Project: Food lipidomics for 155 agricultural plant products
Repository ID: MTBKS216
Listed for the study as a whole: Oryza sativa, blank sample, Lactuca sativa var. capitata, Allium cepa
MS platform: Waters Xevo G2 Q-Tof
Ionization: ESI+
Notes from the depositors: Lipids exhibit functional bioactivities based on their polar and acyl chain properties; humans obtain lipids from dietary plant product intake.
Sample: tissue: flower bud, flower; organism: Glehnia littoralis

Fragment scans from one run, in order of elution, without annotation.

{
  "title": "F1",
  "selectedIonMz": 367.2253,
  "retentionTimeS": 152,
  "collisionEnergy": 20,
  "mz_values": [367.224, 231.096, 228.060, 203.079, 189.056, 175.043, 164.020, 163.038, 138.135, 119.050, 109.105, 108.054],
  "intensity_values": [164, 126, 41, 31, 62, 44, 34, 999, 57, 71, 45, 63]
}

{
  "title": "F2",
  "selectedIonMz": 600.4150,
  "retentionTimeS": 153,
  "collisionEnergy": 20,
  "mz_values": [283.190, 279.152, 268.167, 255.174, 223.148, 213.131, 207.084, 197.137, 195.120, 159.119, 157.102, 145.106, 145.095, 131.084, 131.077, 119.088, 109.101, 107.085],
  "intensity_values": [343, 403, 412, 478, 364, 358, 340, 472, 427, 580, 391, 761, 459, 999, 709, 559, 343, 427]
}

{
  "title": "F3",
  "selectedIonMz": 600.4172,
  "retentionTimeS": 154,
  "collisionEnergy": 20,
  "mz_values": [600.421, 221.141, 215.141, 211.147, 199.145, 197.129, 181.109, 173.133, 167.106, 161.095, 145.100, 144.090, 143.090, 121.101, 119.088, 109.096, 107.083, 105.076],
  "intensity_values": [601, 513, 515, 465, 355, 647, 365, 379, 287, 304, 452, 288, 283, 999, 323, 294, 329, 292]
}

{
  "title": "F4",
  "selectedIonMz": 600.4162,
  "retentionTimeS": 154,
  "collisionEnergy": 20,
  "mz_values": [314.192, 266.006, 255.172, 237.163, 221.129, 213.128, 209.125, 207.122, 197.128, 195.119, 195.109, 190.139, 183.117, 155.082, 145.102, 133.102, 121.102, 119.085],
  "intensity_values": [698, 639, 660, 678, 812, 644, 772, 963, 612, 525, 590, 530, 963, 779, 833, 790, 999, 796]
}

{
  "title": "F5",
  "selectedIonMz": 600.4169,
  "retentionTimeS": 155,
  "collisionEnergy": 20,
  "mz_values": [428.288, 365.240, 360.239, 299.205, 271.177, 263.880, 252.187, 236.158, 223.141, 207.126, 185.128, 181.103, 165.096, 161.101, 157.103, 145.106, 145.096, 131.091],
  "intensity_values": [999, 561, 468, 437, 326, 496, 446, 362, 417, 299, 527, 291, 366, 354, 541, 532, 301, 334]
}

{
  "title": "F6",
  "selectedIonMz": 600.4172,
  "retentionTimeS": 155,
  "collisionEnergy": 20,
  "mz_values": [347.229, 305.876, 303.206, 285.224, 255.172, 249.188, 238.160, 233.157, 213.123, 211.146, 195.135, 182.106, 169.094, 165.093, 133.100, 121.058, 119.085, 119.076],
  "intensity_values": [367, 833, 391, 376, 345, 963, 408, 390, 390, 587, 417, 309, 479, 376, 340, 887, 650, 999]
}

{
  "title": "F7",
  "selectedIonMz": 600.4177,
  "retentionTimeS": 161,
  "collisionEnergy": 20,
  "mz_values": [302.194, 237.168, 237.121, 221.144, 220.131, 197.130, 183.120, 180.085, 171.114, 159.116, 157.105, 145.094, 143.085, 137.096, 133.102, 129.064, 119.085, 109.105],
  "intensity_values": [999, 264, 382, 301, 375, 583, 419, 540, 433, 897, 606, 524, 275, 294, 386, 290, 569, 253]
}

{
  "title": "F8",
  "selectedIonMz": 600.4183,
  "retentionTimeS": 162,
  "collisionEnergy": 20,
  "mz_values": [491.360, 249.157, 233.127, 226.132, 221.160, 221.148, 209.130, 199.154, 173.133, 165.095, 159.077, 155.095, 145.101, 134.107, 133.099, 121.101, 119.088, 109.106],
  "intensity_values": [324, 267, 461, 287, 412, 297, 262, 229, 235, 298, 242, 568, 213, 212, 240, 227, 999, 271]
}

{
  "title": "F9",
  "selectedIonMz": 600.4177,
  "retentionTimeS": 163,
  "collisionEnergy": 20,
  "mz_values": [600.424, 221.158, 210.157, 198.104, 195.117, 185.140, 171.118, 171.106, 165.094, 158.105, 157.106, 155.111, 145.094, 135.111, 133.101, 123.077, 121.064, 109.100],
  "intensity_values": [277, 295, 366, 219, 261, 584, 482, 340, 791, 250, 211, 187, 999, 625, 225, 195, 256, 321]
}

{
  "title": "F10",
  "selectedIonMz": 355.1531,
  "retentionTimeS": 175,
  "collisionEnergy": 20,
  "mz_values": [270.132, 259.069, 259.055, 253.093, 232.034, 231.034, 220.031, 219.027, 217.012, 205.045, 203.034, 202.025, 191.093, 175.043, 173.057, 173.029, 173.021, 147.043],
  "intensity_values": [58, 56, 59, 43, 78, 65, 41, 275, 999, 37, 233, 124, 43, 66, 41, 344, 345, 40]
}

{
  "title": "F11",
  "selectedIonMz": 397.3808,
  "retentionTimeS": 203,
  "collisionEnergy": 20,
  "mz_values": [397.381, 384.990, 215.176, 175.153, 175.141, 173.127, 161.127, 149.126, 147.120, 135.116, 133.101, 123.114, 121.100, 119.085, 109.102, 107.091, 105.073, 105.064],
  "intensity_values": [728, 280, 260, 251, 246, 243, 999, 256, 553, 762, 522, 376, 640, 249, 506, 398, 423, 440]
}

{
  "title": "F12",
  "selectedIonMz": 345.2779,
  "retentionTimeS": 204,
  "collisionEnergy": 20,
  "mz_values": [247.170, 246.221, 219.180, 215.144, 203.145, 192.140, 180.228, 179.140, 149.094, 146.105, 145.068, 137.129, 131.085, 129.070, 121.062, 117.070, 116.061, 105.070],
  "intensity_values": [310, 372, 480, 546, 366, 571, 360, 372, 999, 391, 360, 652, 596, 552, 335, 552, 285, 323]
}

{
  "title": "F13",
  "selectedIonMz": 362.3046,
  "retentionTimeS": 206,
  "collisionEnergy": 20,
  "mz_values": [247.209, 246.087, 232.188, 207.107, 189.102, 179.094, 168.083, 152.060, 142.053, 131.086, 125.088, 117.074, 117.069, 116.063, 107.083, 106.073, 105.071, 101.084],
  "intensity_values": [267, 324, 506, 478, 352, 408, 394, 366, 718, 267, 295, 383, 791, 352, 324, 971, 999, 281]
}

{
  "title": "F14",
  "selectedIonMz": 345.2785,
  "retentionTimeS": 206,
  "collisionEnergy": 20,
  "mz_values": [341.255, 318.243, 248.180, 247.199, 247.154, 187.143, 179.089, 176.120, 174.135, 166.102, 164.080, 163.076, 161.128, 149.103, 133.098, 121.104, 119.089, 117.070],
  "intensity_values": [146, 153, 219, 248, 146, 175, 175, 394, 153, 139, 182, 335, 182, 314, 299, 321, 999, 328]
}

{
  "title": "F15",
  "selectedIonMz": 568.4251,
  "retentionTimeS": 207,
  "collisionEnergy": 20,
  "mz_values": [338.272, 223.149, 221.131, 209.134, 197.133, 195.101, 184.117, 183.115, 171.113, 169.095, 159.112, 157.100, 145.102, 135.113, 133.101, 119.087, 107.086, 105.066],
  "intensity_values": [348, 325, 373, 443, 484, 857, 420, 453, 482, 354, 926, 375, 883, 317, 999, 962, 434, 422]
}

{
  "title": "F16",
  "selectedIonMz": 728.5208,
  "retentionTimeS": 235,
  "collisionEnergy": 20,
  "mz_values": [601.521, 600.496, 599.507, 599.458, 263.245, 185.078, 184.075, 176.153, 169.032, 147.116, 133.102, 119.086],
  "intensity_values": [43, 560, 999, 66, 33, 36, 453, 41, 39, 71, 88, 46]
}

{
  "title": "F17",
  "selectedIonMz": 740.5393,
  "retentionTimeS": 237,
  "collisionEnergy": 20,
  "mz_values": [599.508, 553.515, 552.503, 551.497, 500.315, 313.268, 239.231, 184.072, 109.102],
  "intensity_values": [45, 120, 452, 999, 47, 36, 79, 172, 35]
}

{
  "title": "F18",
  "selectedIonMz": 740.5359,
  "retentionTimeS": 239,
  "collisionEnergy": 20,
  "mz_values": [601.507, 600.503, 599.501, 553.504, 552.495, 551.497, 306.279, 263.233, 184.070, 123.116, 121.096],
  "intensity_values": [91, 415, 999, 31, 75, 272, 30, 36, 41, 51, 41]
}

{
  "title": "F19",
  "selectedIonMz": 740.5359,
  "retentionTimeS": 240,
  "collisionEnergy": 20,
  "mz_values": [601.507, 600.502, 599.500, 551.505, 306.278, 263.238, 123.117, 109.100],
  "intensity_values": [99, 458, 999, 42, 35, 44, 34, 36]
}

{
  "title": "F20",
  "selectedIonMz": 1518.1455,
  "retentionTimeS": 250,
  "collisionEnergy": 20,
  "mz_values": [1518.142, 1516.138, 760.573, 759.575, 759.534, 758.571, 184.073],
  "intensity_values": [945, 999, 36, 166, 31, 282, 257]
}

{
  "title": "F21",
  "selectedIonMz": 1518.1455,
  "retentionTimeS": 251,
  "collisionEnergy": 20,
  "mz_values": [1518.144, 1516.135, 760.565, 759.568, 758.571, 184.073],
  "intensity_values": [983, 999, 51, 194, 286, 232]
}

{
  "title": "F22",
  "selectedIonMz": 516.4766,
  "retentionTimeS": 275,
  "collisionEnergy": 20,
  "mz_values": [516.475, 167.038, 139.084, 138.093, 122.070, 121.064],
  "intensity_values": [439, 46, 38, 197, 219, 999]
}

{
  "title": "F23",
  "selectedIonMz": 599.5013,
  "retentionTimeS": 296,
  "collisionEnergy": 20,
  "mz_values": [599.509, 543.474, 429.311, 320.255, 314.298, 263.235, 203.179, 175.146, 173.871, 143.062, 135.117, 133.095, 130.058, 123.112, 122.109, 121.101, 109.101, 106.076],
  "intensity_values": [999, 53, 60, 60, 44, 97, 69, 85, 58, 72, 63, 69, 50, 63, 72, 73, 105, 88]
}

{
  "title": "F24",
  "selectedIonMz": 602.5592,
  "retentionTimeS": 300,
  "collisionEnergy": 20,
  "mz_values": [576.163, 562.391, 545.519, 544.513, 544.469, 442.156, 401.168, 391.335, 299.242, 262.139, 138.103, 138.092, 127.095, 124.122, 121.071, 121.063, 121.047, 111.115],
  "intensity_values": [84, 49, 325, 999, 44, 53, 41, 82, 54, 38, 64, 250, 99, 39, 230, 329, 92, 56]
}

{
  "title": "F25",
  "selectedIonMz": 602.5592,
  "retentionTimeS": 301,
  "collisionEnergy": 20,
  "mz_values": [545.519, 545.495, 544.523, 544.500, 544.422, 327.290, 261.216, 149.137, 138.095, 125.131, 121.109, 121.065],
  "intensity_values": [241, 165, 917, 999, 172, 115, 69, 188, 406, 73, 115, 330]
}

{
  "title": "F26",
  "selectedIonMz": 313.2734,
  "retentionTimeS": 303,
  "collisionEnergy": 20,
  "mz_values": [257.234, 239.152, 219.215, 183.798, 165.077, 110.109, 109.100, 102.102],
  "intensity_values": [91, 107, 99, 74, 99, 206, 999, 87]
}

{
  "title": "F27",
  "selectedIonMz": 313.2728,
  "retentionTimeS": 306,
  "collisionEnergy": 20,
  "mz_values": [257.241, 216.175, 214.790, 204.857, 201.195, 146.120, 144.027, 123.115, 117.089, 107.083],
  "intensity_values": [785, 821, 785, 856, 678, 678, 999, 678, 749, 785]
}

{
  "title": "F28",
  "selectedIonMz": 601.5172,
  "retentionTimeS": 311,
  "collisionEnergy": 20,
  "mz_values": [601.515, 528.487, 509.474, 481.928, 447.375, 444.395, 339.286, 318.307, 205.197, 173.133, 165.164, 151.154, 147.123, 135.113, 123.114, 121.104, 111.084, 107.083],
  "intensity_values": [999, 56, 53, 44, 44, 93, 57, 64, 82, 57, 51, 75, 63, 100, 97, 107, 72, 141]
}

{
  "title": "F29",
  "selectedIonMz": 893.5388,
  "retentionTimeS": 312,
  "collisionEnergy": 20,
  "mz_values": [893.538, 833.512, 617.245, 616.242, 615.242, 614.234, 585.231, 584.219, 583.217, 582.211, 557.223, 556.223, 555.221],
  "intensity_values": [482, 41, 199, 472, 897, 490, 48, 129, 225, 33, 210, 464, 999]
}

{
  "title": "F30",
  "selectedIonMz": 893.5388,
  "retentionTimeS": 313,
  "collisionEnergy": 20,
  "mz_values": [893.536, 617.241, 616.242, 615.242, 614.234, 585.223, 584.218, 583.217, 582.209, 557.225, 556.221, 555.221, 482.193, 481.182],
  "intensity_values": [512, 212, 532, 963, 514, 66, 117, 247, 31, 244, 507, 999, 41, 45]
}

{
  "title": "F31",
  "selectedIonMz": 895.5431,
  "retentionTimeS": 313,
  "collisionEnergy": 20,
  "mz_values": [895.538, 893.545, 618.245, 617.246, 616.245, 615.240, 614.235, 586.207, 585.221, 584.223, 583.219, 558.239, 558.216, 557.225, 556.225, 555.222, 483.182, 482.195],
  "intensity_values": [385, 128, 104, 401, 984, 826, 278, 45, 118, 220, 196, 45, 108, 488, 999, 796, 37, 39]
}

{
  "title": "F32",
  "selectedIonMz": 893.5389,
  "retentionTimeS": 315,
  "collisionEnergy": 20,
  "mz_values": [893.536, 833.521, 617.245, 616.244, 615.242, 614.235, 585.218, 584.218, 583.217, 582.204, 557.224, 556.222, 555.222, 481.185],
  "intensity_values": [621, 32, 184, 519, 989, 559, 70, 158, 245, 59, 248, 514, 999, 44]
}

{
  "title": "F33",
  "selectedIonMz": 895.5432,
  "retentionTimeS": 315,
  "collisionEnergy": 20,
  "mz_values": [895.542, 893.543, 618.261, 618.230, 617.247, 616.242, 615.241, 614.234, 585.217, 584.221, 583.218, 558.223, 557.223, 556.224, 555.222, 540.203, 483.190],
  "intensity_values": [349, 108, 75, 59, 447, 999, 791, 230, 93, 223, 165, 119, 552, 918, 714, 46, 40]
}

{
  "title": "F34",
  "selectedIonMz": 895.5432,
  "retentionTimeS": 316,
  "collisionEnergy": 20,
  "mz_values": [895.539, 893.551, 893.513, 618.252, 617.243, 616.243, 615.241, 614.234, 585.221, 584.219, 583.216, 558.232, 558.210, 557.225, 556.221, 555.222, 483.189, 482.186],
  "intensity_values": [322, 100, 64, 60, 452, 999, 886, 238, 105, 190, 191, 69, 119, 483, 758, 630, 41, 50]
}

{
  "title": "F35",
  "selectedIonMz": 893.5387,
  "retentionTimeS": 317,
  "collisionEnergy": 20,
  "mz_values": [893.540, 617.254, 617.233, 616.244, 615.241, 614.237, 585.223, 584.222, 583.222, 582.213, 557.222, 556.226, 555.222, 481.193],
  "intensity_values": [424, 80, 93, 407, 999, 563, 36, 94, 203, 35, 161, 409, 849, 69]
}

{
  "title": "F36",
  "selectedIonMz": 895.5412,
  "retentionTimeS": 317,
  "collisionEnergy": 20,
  "mz_values": [895.551, 893.541, 833.499, 618.257, 618.230, 617.244, 616.240, 615.240, 614.259, 614.231, 586.224, 585.219, 584.221, 583.218, 558.229, 557.219, 556.224, 555.224],
  "intensity_values": [311, 130, 53, 98, 116, 533, 999, 809, 106, 153, 45, 115, 259, 180, 81, 490, 817, 694]
}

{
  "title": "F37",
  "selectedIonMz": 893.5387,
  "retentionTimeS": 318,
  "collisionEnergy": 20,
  "mz_values": [893.532, 617.246, 616.242, 616.160, 615.242, 614.234, 585.224, 584.229, 584.207, 583.220, 583.199, 582.215, 557.224, 556.222, 555.222, 482.198, 481.205, 481.186],
  "intensity_values": [474, 178, 517, 40, 999, 807, 73, 62, 40, 193, 100, 45, 188, 476, 784, 61, 34, 58]
}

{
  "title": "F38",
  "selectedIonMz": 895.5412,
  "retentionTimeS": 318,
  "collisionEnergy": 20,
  "mz_values": [895.554, 893.529, 618.263, 617.263, 617.238, 616.240, 615.240, 614.247, 614.218, 585.228, 584.223, 583.231, 583.205, 558.226, 557.226, 556.223, 555.221, 483.168],
  "intensity_values": [164, 123, 141, 176, 304, 999, 845, 219, 137, 90, 228, 95, 61, 108, 473, 687, 698, 85]
}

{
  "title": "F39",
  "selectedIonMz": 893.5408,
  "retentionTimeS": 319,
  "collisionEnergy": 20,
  "mz_values": [893.546, 617.246, 617.217, 616.243, 615.237, 614.237, 584.220, 583.222, 583.203, 557.222, 556.222, 555.224, 481.208, 353.919],
  "intensity_values": [411, 115, 67, 500, 999, 756, 67, 122, 65, 84, 327, 521, 36, 32]
}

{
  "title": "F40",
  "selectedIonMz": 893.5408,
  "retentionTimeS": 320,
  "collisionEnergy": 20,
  "mz_values": [893.537, 833.494, 617.263, 617.234, 616.237, 615.721, 615.240, 614.242, 586.211, 584.229, 583.208, 582.248, 582.206, 557.223, 556.223, 555.223, 482.169, 481.199],
  "intensity_values": [460, 73, 68, 190, 705, 68, 939, 692, 47, 62, 305, 62, 109, 111, 414, 999, 65, 270]
}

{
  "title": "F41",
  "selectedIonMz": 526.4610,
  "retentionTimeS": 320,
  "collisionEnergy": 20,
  "mz_values": [411.325, 340.310, 295.201, 268.220, 213.160, 173.133, 172.123, 157.093, 147.125, 145.101, 131.083, 128.119, 123.116, 121.101, 119.086, 113.906, 107.085, 105.073],
  "intensity_values": [327, 226, 212, 207, 999, 284, 241, 221, 428, 188, 192, 486, 284, 318, 534, 192, 197, 265]
}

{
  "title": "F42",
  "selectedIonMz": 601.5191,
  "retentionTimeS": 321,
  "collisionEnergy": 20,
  "mz_values": [601.512, 595.601, 523.899, 449.469, 337.262, 313.116, 248.228, 165.120, 163.148, 157.099, 149.132, 136.117, 135.118, 123.121, 111.122, 110.108, 109.100, 105.073],
  "intensity_values": [999, 162, 187, 206, 624, 306, 218, 181, 150, 175, 195, 168, 281, 156, 274, 143, 592, 143]
}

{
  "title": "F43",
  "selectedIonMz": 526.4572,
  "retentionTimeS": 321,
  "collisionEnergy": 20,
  "mz_values": [511.436, 371.286, 323.253, 227.180, 185.135, 183.119, 174.146, 171.092, 163.110, 157.099, 150.131, 147.114, 145.103, 143.083, 141.065, 133.091, 131.088, 105.077],
  "intensity_values": [79, 81, 84, 123, 81, 76, 121, 100, 294, 100, 121, 81, 312, 999, 73, 100, 79, 438]
}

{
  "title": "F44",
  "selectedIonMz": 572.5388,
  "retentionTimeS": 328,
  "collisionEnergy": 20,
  "mz_values": [572.539, 139.095, 138.094, 122.068, 121.065],
  "intensity_values": [566, 36, 564, 81, 999]
}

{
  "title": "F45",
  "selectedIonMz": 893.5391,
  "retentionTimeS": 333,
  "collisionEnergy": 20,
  "mz_values": [893.541, 617.244, 616.243, 615.239, 615.108, 614.236, 557.246, 557.219, 556.223, 555.230, 481.186],
  "intensity_values": [214, 100, 464, 910, 66, 999, 34, 91, 304, 608, 71]
}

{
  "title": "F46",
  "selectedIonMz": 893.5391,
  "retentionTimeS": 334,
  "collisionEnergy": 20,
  "mz_values": [893.551, 617.249, 616.235, 615.242, 614.231, 557.223, 556.223, 555.222],
  "intensity_values": [96, 98, 459, 920, 999, 172, 241, 503]
}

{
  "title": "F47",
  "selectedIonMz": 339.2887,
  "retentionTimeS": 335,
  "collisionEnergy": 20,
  "mz_values": [339.287, 265.257, 249.246, 248.251, 163.155, 149.137, 139.111, 136.112, 135.114, 123.122, 123.112, 121.100, 111.123, 111.084, 111.073, 109.105, 109.085, 107.087],
  "intensity_values": [564, 61, 65, 89, 105, 114, 59, 68, 749, 97, 76, 999, 183, 106, 63, 398, 732, 422]
}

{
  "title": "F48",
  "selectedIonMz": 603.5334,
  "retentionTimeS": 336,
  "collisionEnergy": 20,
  "mz_values": [603.530, 351.261, 340.304, 340.286, 339.292, 265.255, 165.162, 163.153, 151.151, 149.135, 135.119, 123.122, 121.099, 111.116, 111.085, 109.107, 109.101, 107.089],
  "intensity_values": [999, 66, 25, 72, 374, 34, 26, 30, 26, 53, 145, 49, 142, 57, 75, 52, 119, 157]
}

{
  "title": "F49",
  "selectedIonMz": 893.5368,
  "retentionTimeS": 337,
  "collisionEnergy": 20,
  "mz_values": [893.547, 628.570, 617.239, 616.242, 616.221, 615.243, 614.237, 614.113, 569.409, 557.225, 556.220, 555.362, 555.226, 540.194, 482.188, 481.188, 481.168, 117.859],
  "intensity_values": [223, 67, 32, 312, 141, 660, 999, 39, 36, 62, 298, 69, 356, 31, 45, 35, 70, 31]
}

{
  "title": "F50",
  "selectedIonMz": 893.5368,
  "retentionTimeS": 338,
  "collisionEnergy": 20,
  "mz_values": [617.243, 616.255, 616.228, 615.245, 614.240, 614.216, 583.220, 556.236, 555.253, 555.229, 555.124, 481.179, 442.414],
  "intensity_values": [70, 382, 223, 999, 832, 519, 42, 153, 99, 359, 60, 81, 52]
}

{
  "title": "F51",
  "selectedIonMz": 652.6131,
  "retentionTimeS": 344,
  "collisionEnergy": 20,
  "mz_values": [652.614, 635.618, 634.615, 617.593, 617.563, 616.580, 356.313, 354.377, 353.294, 338.267, 298.273, 298.263, 280.265, 262.252, 245.052, 147.119, 132.907, 124.110],
  "intensity_values": [186, 491, 999, 233, 370, 206, 133, 193, 133, 137, 463, 293, 400, 200, 133, 130, 137, 170]
}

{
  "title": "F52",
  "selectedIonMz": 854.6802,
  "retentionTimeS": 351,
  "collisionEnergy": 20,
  "mz_values": [694.662, 676.659, 516.927, 397.154, 396.421, 396.376, 395.367, 350.297, 311.275, 298.266, 297.265, 264.244, 255.211, 255.199, 184.074, 184.067, 139.144, 123.119],
  "intensity_values": [238, 310, 638, 316, 244, 225, 999, 131, 160, 221, 174, 129, 177, 167, 328, 208, 199, 193]
}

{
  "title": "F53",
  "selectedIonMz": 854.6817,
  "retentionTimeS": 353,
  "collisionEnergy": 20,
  "mz_values": [695.633, 694.671, 677.654, 676.688, 676.655, 407.266, 397.383, 396.367, 395.376, 395.356, 298.274, 297.256, 255.205, 185.077, 184.071, 184.058, 163.146, 159.117],
  "intensity_values": [86, 999, 242, 247, 346, 99, 347, 171, 249, 253, 106, 99, 353, 105, 722, 155, 102, 118]
}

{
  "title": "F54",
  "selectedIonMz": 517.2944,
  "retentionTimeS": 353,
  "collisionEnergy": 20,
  "mz_values": [517.298, 450.710, 408.388, 313.089, 312.092, 250.823, 247.045, 246.038, 245.036, 244.038, 177.976, 177.045, 176.986, 175.977, 174.976, 174.964],
  "intensity_values": [999, 38, 21, 50, 32, 38, 28, 585, 70, 601, 439, 24, 29, 688, 51, 118]
}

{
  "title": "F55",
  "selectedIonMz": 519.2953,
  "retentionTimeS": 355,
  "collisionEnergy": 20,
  "mz_values": [519.295, 517.303, 338.113, 313.097, 311.095, 298.885, 247.047, 246.038, 246.025, 245.042, 245.032, 244.041, 244.030, 242.008, 178.984, 177.974, 176.974, 175.972],
  "intensity_values": [999, 20, 16, 33, 17, 21, 62, 479, 161, 45, 33, 33, 46, 21, 25, 380, 68, 52]
}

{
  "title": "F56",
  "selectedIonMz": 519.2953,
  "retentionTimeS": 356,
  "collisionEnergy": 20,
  "mz_values": [327.099, 324.995, 313.109, 301.129, 247.044, 247.034, 246.038, 245.040, 244.049, 244.037, 243.010, 183.119, 178.974, 177.975, 176.970, 175.980, 137.141, 108.896],
  "intensity_values": [59, 44, 73, 49, 153, 64, 999, 146, 51, 138, 40, 60, 68, 526, 126, 257, 46, 42]
}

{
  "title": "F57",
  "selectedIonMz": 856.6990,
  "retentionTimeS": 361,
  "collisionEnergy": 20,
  "mz_values": [856.692, 407.279, 398.386, 397.383, 395.364, 285.259, 225.160, 203.181, 184.073, 161.138, 161.128, 149.134, 147.119],
  "intensity_values": [219, 32, 307, 999, 35, 47, 46, 47, 587, 36, 43, 41, 47]
}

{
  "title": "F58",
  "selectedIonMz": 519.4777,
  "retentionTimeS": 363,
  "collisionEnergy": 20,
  "mz_values": [519.475, 407.354, 337.248, 282.216, 281.210, 253.190, 220.211, 195.105, 181.083, 135.084, 127.042, 121.104, 115.077, 111.117, 109.067, 107.085, 101.957],
  "intensity_values": [999, 9, 6, 7, 6, 14, 5, 10, 17, 8, 16, 8, 16, 6, 5, 7, 5]
}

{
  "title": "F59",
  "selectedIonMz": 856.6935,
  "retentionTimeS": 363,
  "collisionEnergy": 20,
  "mz_values": [409.273, 407.265, 398.385, 397.382, 307.266, 185.079, 184.076, 184.053, 161.129, 135.118, 133.104, 124.999, 104.109],
  "intensity_values": [52, 44, 115, 408, 37, 79, 999, 45, 49, 45, 43, 49, 32]
}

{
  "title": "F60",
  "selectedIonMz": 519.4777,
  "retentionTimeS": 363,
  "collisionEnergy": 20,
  "mz_values": [519.478, 511.386, 491.468, 366.979, 365.284, 337.284, 295.224, 293.194, 223.137, 183.105, 181.080, 167.114, 149.060, 140.042, 139.039, 127.110, 126.101, 111.005],
  "intensity_values": [999, 11, 7, 6, 7, 8, 11, 13, 6, 5, 21, 6, 13, 7, 29, 6, 8, 9]
}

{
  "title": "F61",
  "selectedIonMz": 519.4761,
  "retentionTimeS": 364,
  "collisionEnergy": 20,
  "mz_values": [519.478, 399.010, 379.309, 365.296, 323.245, 309.252, 295.231, 281.213, 277.180, 239.177, 239.165, 225.147, 223.140, 211.138, 209.111, 140.042, 121.104, 111.006],
  "intensity_values": [999, 10, 10, 85, 11, 17, 12, 34, 13, 13, 21, 36, 23, 13, 67, 10, 9, 23]
}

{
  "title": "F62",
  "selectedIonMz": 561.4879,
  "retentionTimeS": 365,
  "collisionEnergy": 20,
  "mz_values": [561.488, 543.475, 460.495, 183.076, 166.057, 165.055, 161.063, 155.040, 155.032, 155.023, 151.046, 140.043, 139.038, 139.030, 137.060, 127.038, 123.045, 109.100],
  "intensity_values": [999, 19, 15, 12, 20, 58, 13, 98, 129, 17, 13, 12, 291, 123, 30, 29, 17, 21]
}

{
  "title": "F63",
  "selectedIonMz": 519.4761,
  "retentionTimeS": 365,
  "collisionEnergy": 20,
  "mz_values": [519.478, 421.363, 379.331, 323.260, 321.239, 267.190, 252.159, 239.157, 238.154, 183.103, 177.970, 177.136, 167.113, 163.148, 153.090, 139.041, 111.015, 109.099],
  "intensity_values": [999, 10, 10, 12, 10, 15, 14, 20, 11, 11, 9, 10, 15, 9, 13, 20, 17, 36]
}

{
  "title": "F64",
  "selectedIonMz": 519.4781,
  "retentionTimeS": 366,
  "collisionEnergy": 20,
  "mz_values": [519.477, 463.422, 438.440, 435.386, 324.220, 251.168, 225.154, 225.144, 223.140, 197.113, 181.085, 177.980, 159.122, 153.059, 139.043, 127.039, 126.028, 106.078],
  "intensity_values": [999, 60, 12, 14, 12, 20, 13, 12, 14, 17, 12, 23, 28, 11, 31, 12, 26, 15]
}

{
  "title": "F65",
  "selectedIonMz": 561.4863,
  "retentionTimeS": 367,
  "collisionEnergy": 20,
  "mz_values": [561.491, 543.469, 175.155, 166.051, 165.057, 155.040, 155.033, 151.034, 147.115, 139.040, 127.044],
  "intensity_values": [999, 17, 11, 29, 74, 56, 123, 12, 15, 351, 29]
}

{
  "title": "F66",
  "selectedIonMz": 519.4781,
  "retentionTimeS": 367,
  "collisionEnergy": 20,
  "mz_values": [519.474, 513.052, 482.458, 309.228, 295.244, 281.216, 246.031, 209.158, 172.075, 111.006],
  "intensity_values": [999, 39, 16, 15, 89, 22, 31, 14, 13, 34]
}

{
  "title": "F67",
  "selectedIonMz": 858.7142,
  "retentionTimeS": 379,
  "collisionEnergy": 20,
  "mz_values": [398.392, 397.387, 391.294, 349.937, 315.296, 302.281, 271.250, 261.262, 243.217, 228.180, 184.078, 184.070, 175.152, 165.172, 162.136, 151.147, 135.113, 105.069],
  "intensity_values": [322, 999, 68, 115, 46, 42, 64, 65, 42, 45, 358, 311, 70, 66, 41, 49, 65, 61]
}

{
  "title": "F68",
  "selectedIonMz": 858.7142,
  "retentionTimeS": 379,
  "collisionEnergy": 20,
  "mz_values": [602.533, 601.511, 409.296, 399.391, 398.388, 398.365, 397.384, 395.362, 285.198, 261.263, 243.218, 229.190, 215.185, 184.072, 161.135, 147.114, 133.104, 107.086],
  "intensity_values": [78, 46, 45, 33, 196, 36, 999, 266, 94, 46, 37, 43, 105, 489, 124, 48, 37, 37]
}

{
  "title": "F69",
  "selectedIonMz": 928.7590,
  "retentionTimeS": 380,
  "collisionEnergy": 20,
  "mz_values": [894.732, 893.714, 878.707, 877.775, 877.726, 877.697, 614.474, 613.471, 600.526, 600.503, 599.497, 597.479, 587.505, 491.379, 337.258, 123.117, 123.106, 109.100],
  "intensity_values": [433, 235, 184, 191, 319, 258, 229, 506, 250, 462, 999, 235, 258, 311, 299, 274, 462, 211]
}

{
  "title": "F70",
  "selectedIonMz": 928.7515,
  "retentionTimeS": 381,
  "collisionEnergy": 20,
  "mz_values": [894.722, 893.710, 878.752, 877.723, 877.685, 780.647, 614.491, 613.485, 600.498, 599.508, 597.481, 514.750, 475.385, 337.279, 277.181, 259.194, 241.193, 133.099],
  "intensity_values": [463, 360, 203, 282, 181, 300, 307, 999, 434, 967, 462, 161, 165, 457, 225, 207, 185, 349]
}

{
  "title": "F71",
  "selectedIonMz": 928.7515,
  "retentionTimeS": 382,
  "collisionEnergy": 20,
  "mz_values": [894.740, 893.731, 878.719, 877.718, 637.479, 614.469, 613.497, 613.465, 613.440, 599.501, 599.465, 597.474, 587.507, 543.407, 400.345, 277.218, 247.152, 109.096],
  "intensity_values": [322, 269, 386, 476, 294, 379, 331, 823, 265, 999, 272, 359, 409, 510, 263, 521, 356, 280]
}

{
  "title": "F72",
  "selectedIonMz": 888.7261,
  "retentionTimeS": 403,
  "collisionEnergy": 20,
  "mz_values": [888.713, 872.697, 871.714, 854.713, 853.723, 609.368, 602.523, 601.504, 599.507, 595.480, 593.468, 591.516, 589.473, 575.505, 575.467, 217.200, 193.097, 121.099],
  "intensity_values": [874, 600, 308, 560, 758, 960, 418, 628, 390, 395, 329, 297, 300, 484, 999, 372, 268, 320]
}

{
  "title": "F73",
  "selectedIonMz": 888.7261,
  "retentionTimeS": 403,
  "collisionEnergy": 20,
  "mz_values": [871.671, 855.745, 854.714, 853.725, 853.688, 602.519, 601.531, 601.500, 595.444, 591.491, 591.448, 589.470, 575.474, 572.469, 571.469, 311.232, 261.202, 164.141],
  "intensity_values": [245, 247, 514, 999, 311, 334, 271, 344, 245, 268, 275, 270, 304, 504, 334, 274, 453, 379]
}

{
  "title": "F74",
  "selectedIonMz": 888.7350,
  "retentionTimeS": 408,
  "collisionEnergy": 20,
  "mz_values": [872.698, 871.675, 856.731, 855.737, 601.501, 600.500, 599.503, 596.496, 596.475, 593.456, 591.499, 589.482, 575.501, 573.486, 337.281, 245.230, 217.195, 132.993],
  "intensity_values": [63, 64, 62, 288, 94, 382, 999, 64, 62, 65, 61, 74, 355, 160, 113, 70, 101, 66]
}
